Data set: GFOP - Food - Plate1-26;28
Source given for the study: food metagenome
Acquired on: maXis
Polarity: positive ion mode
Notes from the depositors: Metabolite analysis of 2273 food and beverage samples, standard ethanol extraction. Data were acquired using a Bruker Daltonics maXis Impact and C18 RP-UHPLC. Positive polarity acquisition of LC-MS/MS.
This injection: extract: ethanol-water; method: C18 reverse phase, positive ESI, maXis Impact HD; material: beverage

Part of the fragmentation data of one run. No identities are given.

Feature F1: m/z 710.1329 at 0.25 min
(707.1936, 4%)|(543.1284, 8%)|(381.0829, 4%)|(371.2058, 5%)|(366.1084, 15%)|(365.1043, 100%)|(253.0295, 5%)|(251.0294, 22%)|(235.0547, 15%)|(212.8497, 3%)|(197.0999, 9%)|(175.1164, 6%)|(89.1065, 7%)|(72.0798, 3%)

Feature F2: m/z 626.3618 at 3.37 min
(624.0342, 28%)|(623.0321, 100%)|(622.0294, 8%)|(559.0155, 3%)|(542.0065, 2%)|(541.0063, 11%)|(540.0054, 2%)|(506.2794, 3%)|(478.9925, 3%)|(477.9867, 3%)|(476.9949, 3%)|(461.1656, 3%)

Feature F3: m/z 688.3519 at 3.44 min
(554.2629, 19%)|(553.2630, 50%)|(482.2231, 70%)|(464.2139, 51%)|(381.1782, 31%)|(363.1688, 29%)|(341.1811, 20%)|(312.1547, 100%)|(290.1665, 16%)|(272.1219, 16%)|(173.0908, 25%)|(171.0747, 39%)|(153.0653, 35%)|(143.0800, 17%)

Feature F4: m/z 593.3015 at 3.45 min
(539.2590, 11%)|(509.2628, 15%)|(329.1740, 8%)|(301.1753, 10%)|(293.1506, 12%)|(283.1639, 25%)|(279.1357, 7%)|(265.1501, 22%)|(248.1125, 17%)|(247.1108, 100%)|(235.1439, 18%)|(230.1368, 12%)|(206.1008, 7%)|(188.0891, 17%)

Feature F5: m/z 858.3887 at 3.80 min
(805.3610, 51%)|(804.3583, 100%)|(786.3453, 81%)|(774.3442, 41%)|(605.2710, 37%)|(438.2072, 31%)|(437.2049, 93%)|(407.1920, 66%)|(368.1609, 51%)|(351.1321, 33%)|(336.1526, 33%)|(279.1289, 32%)|(251.1386, 36%)|(159.0900, 37%)

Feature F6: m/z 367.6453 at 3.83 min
(340.1317, 8%)|(301.1166, 12%)|(283.1103, 8%)|(174.1290, 12%)|(173.1275, 100%)|(170.0583, 6%)|(166.0844, 7%)|(136.0755, 24%)|(131.0673, 5%)|(130.0658, 38%)|(128.1050, 11%)|(120.0789, 20%)|(107.0508, 6%)|(86.0960, 30%)

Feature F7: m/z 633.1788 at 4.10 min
(633.1770, 100%)|(487.1138, 3%)|(483.1115, 7%)|(476.1170, 2%)|(414.2294, 3%)|(395.0623, 2%)|(377.0540, 2%)|(332.1057, 3%)|(331.0985, 15%)|(325.0700, 5%)|(303.0849, 9%)|(246.1461, 2%)|(199.1809, 5%)|(86.0951, 3%)

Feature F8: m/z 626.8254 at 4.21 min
(625.0317, 12%)|(624.0325, 100%)|(623.0316, 43%)|(622.0307, 4%)|(560.0263, 3%)|(542.0101, 9%)|(541.0091, 7%)|(478.9883, 3%)|(477.9909, 3%)|(457.9837, 3%)|(413.9783, 2%)|(351.9619, 2%)|(289.9422, 2%)

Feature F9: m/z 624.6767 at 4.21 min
(623.0317, 17%)|(622.0290, 100%)|(558.0159, 4%)|(540.0060, 11%)|(477.9891, 5%)|(475.9940, 3%)|(393.9696, 2%)

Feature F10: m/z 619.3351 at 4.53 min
(558.0165, 34%)|(541.0116, 7%)|(540.0056, 100%)|(477.9872, 37%)|(475.9937, 23%)|(457.9820, 6%)|(455.9863, 17%)|(415.9710, 13%)|(413.9760, 14%)|(393.9700, 20%)|(353.9550, 4%)|(351.9594, 9%)|(331.9522, 11%)|(289.9415, 5%)

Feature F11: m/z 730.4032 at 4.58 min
(730.4067, 100%)|(722.8934, 4%)|(722.3947, 17%)|(721.8931, 24%)|(673.3876, 7%)|(553.3065, 4%)|(552.7985, 12%)|(544.2844, 6%)|(356.2140, 4%)|(244.1354, 4%)|(243.1319, 10%)|(225.1216, 18%)|(157.0939, 4%)|(86.0951, 13%)

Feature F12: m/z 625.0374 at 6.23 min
(623.0322, 17%)|(622.0291, 100%)|(558.0156, 3%)|(540.0056, 10%)|(477.9896, 4%)|(475.9935, 2%)
